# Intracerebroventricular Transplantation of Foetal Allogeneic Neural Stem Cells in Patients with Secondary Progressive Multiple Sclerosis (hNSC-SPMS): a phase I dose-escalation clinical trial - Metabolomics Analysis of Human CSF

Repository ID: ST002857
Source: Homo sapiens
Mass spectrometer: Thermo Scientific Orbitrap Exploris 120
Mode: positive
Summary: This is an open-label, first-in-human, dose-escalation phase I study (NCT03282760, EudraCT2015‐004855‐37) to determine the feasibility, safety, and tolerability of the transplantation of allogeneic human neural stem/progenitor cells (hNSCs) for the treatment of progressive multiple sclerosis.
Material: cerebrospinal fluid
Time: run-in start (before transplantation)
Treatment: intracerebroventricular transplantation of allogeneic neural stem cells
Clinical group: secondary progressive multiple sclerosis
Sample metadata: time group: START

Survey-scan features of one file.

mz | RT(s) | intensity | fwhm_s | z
382.0444 | 226 | 1.5e5 | 4 | -
141.1023 | 226 | 1.4e5 | 3 | -
127.0867 | 226 | 1.1e5 | 2 | -
732.2227 | 226 | 9.8e4 | 1 | -
110.5217 | 226 | 8.6e4 | 3 | -
871.1584 | 226 | 2.2e5 | 3 | 1
827.2432 | 226 | 2.0e5 | 2 | 1
928.2696 | 226 | 1.6e5 | 5 | -
767.1627 | 226 | 1.2e5 | 1 | -
383.2041 | 226 | 1.1e5 | 4 | -
88.0758 | 226 | 8.3e4 | 2 | -
420.8852 | 227 | 4.3e5 | 1 | -
760.8237 | 227 | 3.0e5 | 1 | -
105.0425 | 227 | 1.9e5 | 3 | -
880.8259 | 227 | 1.8e5 | 1 | -
490.8694 | 227 | 1.7e5 | 1 | -
308.0257 | 227 | 1.7e5 | 5 | -
812.8394 | 227 | 1.4e5 | 1 | -
889.2320 | 227 | 1.3e5 | 5 | -
270.9777 | 227 | 1.2e5 | 2 | -
707.1700 | 227 | 5.0e5 | 2 | 1
744.8531 | 227 | 4.8e5 | 1 | -
556.8600 | 227 | 4.6e5 | 1 | -
536.1654 | 227 | 4.2e5 | 2 | 1
488.8724 | 227 | 4.2e5 | 1 | -
541.1212 | 227 | 3.6e5 | 3 | 1
352.8976 | 227 | 3.6e5 | 1 | -
624.8475 | 227 | 3.3e5 | 1 | -
218.9197 | 227 | 2.8e5 | 1 | -
692.8342 | 227 | 2.6e5 | 1 | -
411.0938 | 227 | 2.6e5 | 2 | -
135.0030 | 227 | 2.0e5 | 2 | -
828.8111 | 227 | 1.7e5 | 1 | -
948.8145 | 227 | 1.7e5 | 1 | -
298.0819 | 227 | 1.6e5 | 4 | -
819.2574 | 227 | 1.5e5 | 1 | -
390.1116 | 227 | 1.4e5 | 2 | -
745.1533 | 227 | 1.2e5 | 2 | -
430.0887 | 227 | 1.2e5 | 4 | -
353.2664 | 227 | 1.1e5 | 3 | -
299.0794 | 227 | 1.1e5 | 4 | -
124.0870 | 227 | 5.1e5 | 2 | -
676.8646 | 227 | 3.2e5 | 2 | -
84.0809 | 227 | 2.6e5 | 1 | -
974.8153 | 227 | 1.9e5 | 1 | -
940.8208 | 227 | 1.8e5 | 1 | -
118.1228 | 227 | 1.7e5 | 2 | -
961.8139 | 227 | 1.5e5 | 1 | -
217.1046 | 227 | 1.2e5 | 4 | -
230.1401 | 227 | 6.7e5 | 1 | -
103.9556 | 227 | 6.6e5 | 1 | -
130.1591 | 227 | 4.6e5 | 1 | -
88.1122 | 227 | 4.3e5 | 2 | -
945.2004 | 227 | 4.2e5 | 1 | -
69.0447 | 227 | 4.0e5 | 3 | -
213.1418 | 227 | 2.5e5 | 1 | -
165.1135 | 227 | 2.5e5 | 1 | -
153.1387 | 227 | 2.4e5 | 1 | -
116.1436 | 227 | 2.4e5 | 1 | -
413.8851 | 227 | 2.0e5 | 1 | -
481.8724 | 227 | 1.9e5 | 1 | -
242.9254 | 227 | 1.7e5 | 1 | -
249.9153 | 227 | 1.5e5 | 1 | -
813.6859 | 227 | 1.0e5 | 1 | -
543.1004 | 228 | 5.0e5 | 2 | 1
200.9723 | 228 | 4.2e5 | 7 | -
649.1248 | 228 | 2.8e5 | 2 | -
535.1705 | 228 | 2.1e5 | 9 | -
158.0964 | 228 | 1.3e5 | 8 | -
651.1221 | 228 | 1.2e5 | 1 | -
406.5678 | 228 | 5.4e5 | 1 | -
428.5795 | 228 | 5.0e5 | 2 | 2
123.0405 | 228 | 5.0e5 | 1 | -
209.9460 | 228 | 4.9e5 | 1 | -
354.9320 | 228 | 4.4e5 | 2 | -
429.5782 | 228 | 3.6e5 | 1 | 2
143.9810 | 228 | 3.4e5 | 3 | -
538.1452 | 228 | 2.4e5 | 3 | 1
206.0182 | 228 | 2.3e5 | 3 | -
417.0711 | 228 | 2.1e5 | 2 | -
382.8374 | 228 | 1.7e5 | 1 | -
83.0376 | 228 | 1.7e5 | 4 | -
255.2318 | 228 | 1.3e5 | 2 | -
297.2426 | 228 | 1.3e5 | 2 | -
188.9785 | 228 | 6.7e5 | 2 | -
813.1261 | 228 | 6.7e5 | 2 | 1
100.0140 | 228 | 6.5e5 | 1 | -
184.4854 | 228 | 6.1e5 | 5 | -
119.5280 | 228 | 5.8e5 | 2 | -
142.9912 | 228 | 5.2e5 | 2 | -
99.0103 | 228 | 5.1e5 | 1 | -
327.9184 | 228 | 4.8e5 | 1 | -
112.5166 | 228 | 4.3e5 | 2 | -
114.5585 | 228 | 4.2e5 | 1 | -
145.9544 | 228 | 4.0e5 | 2 | -
92.5035 | 228 | 3.8e5 | 4 | -
332.9111 | 228 | 3.7e5 | 2 | -
421.7715 | 228 | 3.6e5 | 2 | 2
307.8997 | 228 | 3.6e5 | 1 | -
291.8847 | 228 | 3.1e5 | 2 | -
211.0105 | 228 | 2.9e5 | 2 | -
118.0294 | 228 | 2.7e5 | 2 | -
157.9885 | 228 | 2.7e5 | 4 | -
429.5587 | 228 | 2.6e5 | 2 | -
355.8764 | 228 | 2.6e5 | 1 | -
435.3073 | 228 | 2.5e5 | 1 | -
78.9990 | 228 | 2.5e5 | 4 | -
255.9389 | 228 | 2.2e5 | 2 | -
92.0055 | 228 | 2.1e5 | 3 | -
187.9812 | 228 | 1.7e5 | 3 | -
249.9572 | 228 | 1.7e5 | 5 | -
409.8200 | 228 | 1.4e5 | 2 | -
167.9864 | 228 | 6.4e5 | 2 | -
131.0349 | 228 | 6.3e5 | 2 | -
271.9166 | 228 | 5.7e5 | 2 | -
226.0121 | 228 | 5.5e5 | 2 | -
102.5357 | 228 | 5.1e5 | 3 | -
161.9696 | 228 | 5.0e5 | 2 | -
101.5090 | 228 | 5.0e5 | 2 | -
129.5357 | 228 | 4.9e5 | 3 | -
183.9822 | 228 | 4.6e5 | 3 | -
246.8624 | 228 | 4.1e5 | 3 | -
119.5230 | 228 | 4.0e5 | 5 | -
113.5185 | 228 | 4.0e5 | 1 | -
139.0410 | 228 | 4.0e5 | 4 | -
133.5301 | 228 | 3.9e5 | 2 | -
399.0800 | 228 | 3.9e5 | 2 | 2
94.5456 | 228 | 3.8e5 | 3 | -
312.9430 | 228 | 3.1e5 | 2 | -
314.8499 | 228 | 3.0e5 | 3 | -
304.9163 | 228 | 2.9e5 | 1 | -
208.0152 | 228 | 2.7e5 | 2 | -
130.0349 | 228 | 2.4e5 | 2 | -
154.4856 | 228 | 2.4e5 | 2 | -
427.5793 | 228 | 2.4e5 | 2 | -
228.0075 | 228 | 1.8e5 | 2 | -
435.0251 | 228 | 1.7e5 | 1 | -
290.8872 | 228 | 1.7e5 | 2 | -
668.1776 | 228 | 1.6e5 | 12 | -
433.8193 | 228 | 1.5e5 | 1 | -
113.5279 | 228 | 1.5e5 | 1 | -
433.2978 | 229 | 6.6e5 | 3 | 2
420.2899 | 229 | 5.5e5 | 1 | -
326.9200 | 229 | 5.3e5 | 4 | -
359.8187 | 229 | 4.7e5 | 2 | -
188.0002 | 229 | 4.4e5 | 1 | -
91.0086 | 229 | 4.1e5 | 2 | -
161.9952 | 229 | 3.3e5 | 2 | -
427.2976 | 229 | 3.0e5 | 2 | -
120.0256 | 229 | 3.0e5 | 3 | -
591.0693 | 229 | 2.9e5 | 3 | -
196.9936 | 229 | 2.8e5 | 5 | -
120.5257 | 229 | 2.6e5 | 3 | -
96.9608 | 229 | 2.2e5 | 2 | -
169.0060 | 229 | 2.1e5 | 4 | -
391.5598 | 229 | 2.1e5 | 1 | -
595.1557 | 229 | 2.1e5 | 2 | -
252.4599 | 229 | 1.9e5 | 2 | -
288.8893 | 229 | 1.7e5 | 4 | -
261.8897 | 229 | 1.6e5 | 4 | -
318.7922 | 229 | 1.6e5 | 2 | -
101.0101 | 229 | 1.5e5 | 4 | -
302.9162 | 229 | 7.0e5 | 4 | -
175.9804 | 229 | 6.9e5 | 2 | -
149.9879 | 229 | 6.8e5 | 1 | -
137.9875 | 229 | 6.8e5 | 4 | -
100.0141 | 229 | 6.7e5 | 1 | -
200.0004 | 229 | 6.6e5 | 3 | -
200.9957 | 229 | 5.9e5 | 4 | -
119.0294 | 229 | 5.8e5 | 2 | -
131.0350 | 229 | 5.8e5 | 3 | -
259.0286 | 229 | 5.6e5 | 1 | -
175.4918 | 229 | 5.6e5 | 4 | -
295.8831 | 229 | 5.3e5 | 2 | -
153.9485 | 229 | 4.7e5 | 1 | -
407.8196 | 229 | 4.0e5 | 2 | -
338.9064 | 229 | 3.6e5 | 3 | -
248.1477 | 229 | 3.6e5 | 4 | -
143.9968 | 229 | 3.2e5 | 2 | -
407.7558 | 229 | 3.0e5 | 3 | -
108.5177 | 229 | 3.0e5 | 4 | -
77.0011 | 229 | 3.0e5 | 4 | -
299.8789 | 229 | 2.8e5 | 2 | -
248.6493 | 229 | 2.7e5 | 3 | -
95.0031 | 229 | 2.6e5 | 3 | -
297.0369 | 229 | 2.5e5 | 3 | -
213.0112 | 229 | 2.4e5 | 3 | -
313.8937 | 229 | 2.3e5 | 2 | -
125.5356 | 229 | 2.2e5 | 3 | -
303.9042 | 229 | 1.9e5 | 4 | -
72.9371 | 229 | 1.9e5 | 3 | -
127.9794 | 229 | 1.8e5 | 2 | -
456.1681 | 229 | 1.7e5 | 6 | -
234.4595 | 229 | 1.7e5 | 4 | -
224.9918 | 229 | 1.6e5 | 6 | -
169.9602 | 229 | 1.6e5 | 2 | -
206.0142 | 229 | 1.4e5 | 3 | -
326.9373 | 229 | 1.4e5 | 3 | -
174.1277 | 229 | 1.3e5 | 6 | -
441.8110 | 229 | 1.2e5 | 2 | -
